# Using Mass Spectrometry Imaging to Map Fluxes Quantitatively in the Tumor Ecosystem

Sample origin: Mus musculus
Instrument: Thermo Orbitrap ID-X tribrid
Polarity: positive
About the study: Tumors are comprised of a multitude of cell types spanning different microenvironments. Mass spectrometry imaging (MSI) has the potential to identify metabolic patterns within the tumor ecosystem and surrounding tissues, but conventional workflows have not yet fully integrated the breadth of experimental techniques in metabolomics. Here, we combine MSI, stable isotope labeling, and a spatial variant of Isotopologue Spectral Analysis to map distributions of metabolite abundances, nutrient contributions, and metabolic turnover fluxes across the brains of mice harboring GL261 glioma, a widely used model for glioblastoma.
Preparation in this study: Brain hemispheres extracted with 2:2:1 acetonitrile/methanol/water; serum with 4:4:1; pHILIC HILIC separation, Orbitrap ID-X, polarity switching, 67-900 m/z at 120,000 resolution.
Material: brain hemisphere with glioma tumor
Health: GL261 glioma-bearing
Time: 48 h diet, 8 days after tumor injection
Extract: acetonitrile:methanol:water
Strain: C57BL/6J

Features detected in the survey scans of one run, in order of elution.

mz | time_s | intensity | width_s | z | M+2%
89.060 | 204 | 8.1e3 | 21 | - | -
80.037 | 204 | 4.7e3 | 43 | - | -
171.113 | 206 | 7.5e4 | 47 | - | -
120.079 | 206 | 4.9e4 | 8 | - | -
214.079 | 206 | 4.5e4 | 11 | - | -
213.076 | 206 | 4.3e4 | 13 | - | -
136.062 | 206 | 3.2e4 | 13 | - | -
215.082 | 206 | 3.0e4 | 15 | - | -
211.069 | 206 | 2.9e4 | 13 | - | -
212.072 | 206 | 2.8e4 | 13 | - | -
133.060 | 206 | 2.7e4 | 9 | - | -
146.980 | 206 | 1.9e4 | 13 | - | -
175.070 | 206 | 1.7e4 | 8 | - | -
216.086 | 206 | 1.5e4 | 17 | - | -
187.108 | 206 | 1.5e4 | 8 | - | -
116.143 | 206 | 1.4e4 | 26 | - | -
190.107 | 206 | 1.4e4 | 11 | - | -
88.112 | 206 | 1.3e4 | 28 | - | -
417.198 | 206 | 1.1e4 | 19 | - | -
121.966 | 206 | 9.8e3 | 13 | - | -
807.266 | 206 | 9.1e3 | 15 | - | -
145.134 | 206 | 8.4e3 | 15 | - | -
90.021 | 206 | 7.1e3 | 21 | - | -
217.089 | 206 | 6.8e3 | 8 | - | -
619.164 | 206 | 5.8e3 | 32 | - | -
100.076 | 206 | 5.0e3 | 13 | - | -
221.113 | 206 | 4.4e3 | 17 | - | -
126.091 | 206 | 3.2e3 | 30 | - | -
806.263 | 208 | 1.1e4 | 9 | - | -
177.077 | 208 | 9.8e3 | 8 | - | -
158.154 | 208 | 9.0e3 | 15 | - | -
808.269 | 208 | 7.6e3 | 8 | - | -
132.138 | 208 | 4.4e3 | 64 | - | -
176.074 | 210 | 1.7e4 | 11 | - | -
149.058 | 210 | 1.1e4 | 17 | - | -
691.598 | 210 | 7.1e3 | 62 | - | -
129.066 | 210 | 5.5e3 | 30 | - | -
81.053 | 210 | 3.4e3 | 11 | - | -
193.100 | 212 | 6.8e4 | 21 | - | -
189.087 | 212 | 6.0e4 | 13 | - | -
212.092 | 212 | 4.8e4 | 17 | - | -
133.060 | 212 | 3.5e4 | 9 | - | -
302.125 | 212 | 3.1e4 | 11 | - | -
174.067 | 212 | 2.5e4 | 17 | - | -
134.063 | 212 | 2.1e4 | 19 | - | -
172.060 | 212 | 1.6e4 | 13 | - | -
195.107 | 212 | 1.5e4 | 17 | - | -
84.044 | 212 | 1.3e4 | 21 | - | -
303.128 | 212 | 1.2e4 | 11 | - | -
135.067 | 212 | 1.1e4 | 15 | - | -
196.111 | 212 | 1.1e4 | 13 | - | -
284.331 | 212 | 9.0e3 | 26 | - | -
304.131 | 212 | 7.1e3 | 11 | - | -
95.049 | 212 | 7.0e3 | 9 | - | -
88.058 | 212 | 5.6e3 | 21 | - | -
173.082 | 212 | 5.2e3 | 15 | - | -
171.149 | 212 | 5.1e3 | 53 | - | -
72.081 | 212 | 3.8e3 | 19 | - | -
190.090 | 214 | 7.5e4 | 15 | 1 | -
118.064 | 214 | 7.3e4 | 8 | - | -
132.057 | 214 | 4.3e4 | 13 | - | -
131.053 | 214 | 4.2e4 | 24 | - | -
194.104 | 214 | 4.0e4 | 15 | - | -
102.046 | 214 | 3.7e4 | 8 | - | -
175.071 | 214 | 2.7e4 | 11 | - | -
677.213 | 214 | 2.6e4 | 13 | 1 | -
157.060 | 214 | 2.3e4 | 8 | - | -
114.091 | 214 | 1.8e4 | 11 | - | -
86.051 | 214 | 1.6e4 | 13 | - | -
85.048 | 214 | 1.4e4 | 15 | - | -
100.076 | 214 | 9.9e3 | 9 | - | -
158.154 | 214 | 9.8e3 | 13 | - | -
116.037 | 214 | 9.5e3 | 9 | - | -
145.134 | 214 | 9.4e3 | 13 | - | -
80.045 | 214 | 9.3e3 | 13 | - | -
121.966 | 214 | 9.2e3 | 9 | - | -
90.091 | 214 | 9.0e3 | 19 | - | -
131.073 | 214 | 8.3e3 | 9 | - | -
123.080 | 214 | 7.9e3 | 13 | - | -
298.114 | 214 | 7.6e3 | 13 | - | -
442.207 | 214 | 5.3e3 | 15 | - | -
594.463 | 214 | 4.7e3 | 17 | - | -
130.069 | 214 | 4.5e3 | 15 | - | -
193.133 | 214 | 3.7e3 | 26 | - | -
592.458 | 216 | 6.2e4 | 19 | - | -
146.980 | 216 | 3.5e4 | 19 | - | -
676.209 | 216 | 3.3e4 | 17 | - | -
127.073 | 216 | 3.0e4 | 15 | - | -
118.086 | 216 | 3.0e4 | 9 | - | -
93.070 | 216 | 3.0e4 | 15 | - | -
119.073 | 216 | 2.4e4 | 8 | - | -
173.064 | 216 | 2.2e4 | 15 | - | -
144.102 | 216 | 1.8e4 | 25 | - | -
166.081 | 216 | 1.7e4 | 24 | - | -
121.078 | 216 | 1.6e4 | 8 | - | -
77.039 | 216 | 1.3e4 | 8 | - | -
404.218 | 216 | 1.1e4 | 15 | - | -
167.083 | 216 | 1.1e4 | 13 | - | -
83.060 | 216 | 1.1e4 | 9 | - | -
87.054 | 216 | 1.1e4 | 19 | - | -
246.134 | 216 | 9.9e3 | 19 | - | -
95.060 | 216 | 9.1e3 | 36 | - | -
172.116 | 216 | 8.9e3 | 34 | - | -
89.060 | 216 | 8.6e3 | 15 | - | -
117.057 | 216 | 8.3e3 | 15 | - | -
599.980 | 216 | 6.8e3 | 15 | - | -
115.087 | 216 | 6.6e3 | 21 | - | -
164.057 | 216 | 6.5e3 | 23 | - | -
269.124 | 216 | 6.3e3 | 19 | - | -
174.086 | 216 | 6.1e3 | 11 | - | -
223.108 | 216 | 5.7e3 | 15 | - | -
144.081 | 216 | 5.6e3 | 11 | - | -
105.070 | 216 | 5.6e3 | 9 | - | -
142.065 | 216 | 4.4e3 | 11 | - | -
178.080 | 216 | 3.9e3 | 15 | - | -
415.211 | 216 | 3.5e3 | 17 | - | -
131.049 | 217 | 6.8e4 | 13 | - | -
120.076 | 217 | 1.8e4 | 11 | - | -
244.064 | 217 | 1.8e4 | 15 | - | -
107.049 | 217 | 1.7e4 | 13 | - | -
129.066 | 217 | 1.5e4 | 21 | - | -
166.078 | 217 | 1.4e4 | 11 | - | -
86.096 | 217 | 6.3e3 | 13 | - | -
168.069 | 217 | 5.2e3 | 28 | - | -
203.139 | 217 | 3.7e3 | 25 | - | -
204.120 | 219 | 8.2e4 | 11 | - | -
212.092 | 219 | 7.3e4 | 9 | - | -
149.060 | 219 | 4.8e4 | 15 | 1 | 10
91.053 | 219 | 3.2e4 | 8 | - | -
168.090 | 219 | 1.6e4 | 13 | - | -
331.165 | 219 | 1.2e4 | 11 | - | -
171.110 | 219 | 1.2e4 | 23 | - | -
131.048 | 219 | 1.2e4 | 11 | - | -
116.037 | 219 | 8.5e3 | 19 | - | -
151.096 | 219 | 5.8e3 | 28 | - | -
121.065 | 219 | 5.6e3 | 13 | - | -
240.142 | 219 | 5.4e3 | 19 | - | -
736.575 | 219 | 4.2e3 | 32 | - | -
276.181 | 221 | 4.6e4 | 17 | 1 | 13
123.055 | 221 | 4.0e4 | 34 | - | -
76.075 | 221 | 2.5e4 | 11 | - | -
593.461 | 221 | 2.0e4 | 19 | - | -
779.260 | 221 | 1.6e4 | 11 | 1 | -
237.087 | 221 | 1.5e4 | 11 | - | -
116.143 | 221 | 1.4e4 | 15 | - | -
365.316 | 221 | 1.3e4 | 40 | - | -
266.150 | 221 | 1.3e4 | 15 | - | -
88.112 | 221 | 9.8e3 | 13 | - | -
93.045 | 221 | 8.6e3 | 8 | - | -
200.128 | 221 | 6.3e3 | 25 | - | -
120.090 | 221 | 6.0e3 | 13 | - | -
377.174 | 221 | 6.0e3 | 21 | - | -
280.194 | 221 | 5.3e3 | 11 | - | -
93.057 | 221 | 4.3e3 | 11 | - | -
210.050 | 221 | 4.0e3 | 9 | - | -
112.049 | 223 | 5.1e4 | 8 | - | -
90.091 | 223 | 1.0e4 | 15 | - | -
86.060 | 223 | 9.7e3 | 28 | - | -
123.964 | 223 | 8.0e3 | 25 | - | -
147.076 | 223 | 6.8e3 | 27 | - | -
276.144 | 223 | 4.0e3 | 32 | - | -
113.071 | 223 | 4.0e3 | 13 | - | -
115.061 | 225 | 2.6e4 | 9 | - | -
227.139 | 225 | 4.6e3 | 30 | - | -
180.102 | 225 | 3.1e3 | 11 | - | -
130.159 | 227 | 1.7e4 | 13 | - | -
106.053 | 227 | 1.2e4 | 21 | - | -
228.098 | 227 | 1.1e4 | 13 | - | -
83.060 | 227 | 1.1e4 | 17 | - | -
162.112 | 227 | 7.7e3 | 8 | - | -
219.174 | 227 | 4.8e3 | 28 | - | -
786.600 | 227 | 4.5e3 | 13 | - | -
87.044 | 227 | 4.1e3 | 11 | - | -
112.049 | 229 | 6.2e4 | 10 | 1 | -
85.028 | 229 | 4.2e4 | 10 | - | -
79.041 | 229 | 4.0e4 | 30 | - | -
81.044 | 229 | 3.4e4 | 19 | - | -
234.077 | 229 | 2.4e4 | 25 | - | -
614.181 | 229 | 2.1e4 | 45 | 1 | -
116.064 | 229 | 1.8e4 | 11 | - | -
116.071 | 229 | 1.2e4 | 23 | - | -
123.100 | 229 | 1.2e4 | 13 | - | -
93.045 | 229 | 1.2e4 | 11 | - | -
118.123 | 229 | 9.9e3 | 30 | - | -
158.154 | 229 | 8.5e3 | 11 | - | -
152.071 | 229 | 7.8e3 | 23 | - | -
95.024 | 229 | 7.8e3 | 10 | - | -
486.435 | 229 | 7.1e3 | 13 | - | -
88.076 | 229 | 5.8e3 | 39 | - | -
108.068 | 229 | 5.2e3 | 27 | - | -
93.034 | 229 | 4.8e3 | 27 | - | -
80.024 | 229 | 4.8e3 | 8 | - | -
170.117 | 229 | 4.8e3 | 68 | - | -
68.464 | 229 | 3.9e3 | 11 | - | -
212.092 | 231 | 7.2e4 | 26 | 1 | -
104.071 | 231 | 6.1e4 | 32 | - | -
127.073 | 231 | 4.0e4 | 28 | - | -
136.062 | 231 | 3.2e4 | 35 | - | -
111.055 | 231 | 3.0e4 | 30 | - | -
239.139 | 231 | 2.5e4 | 27 | - | -
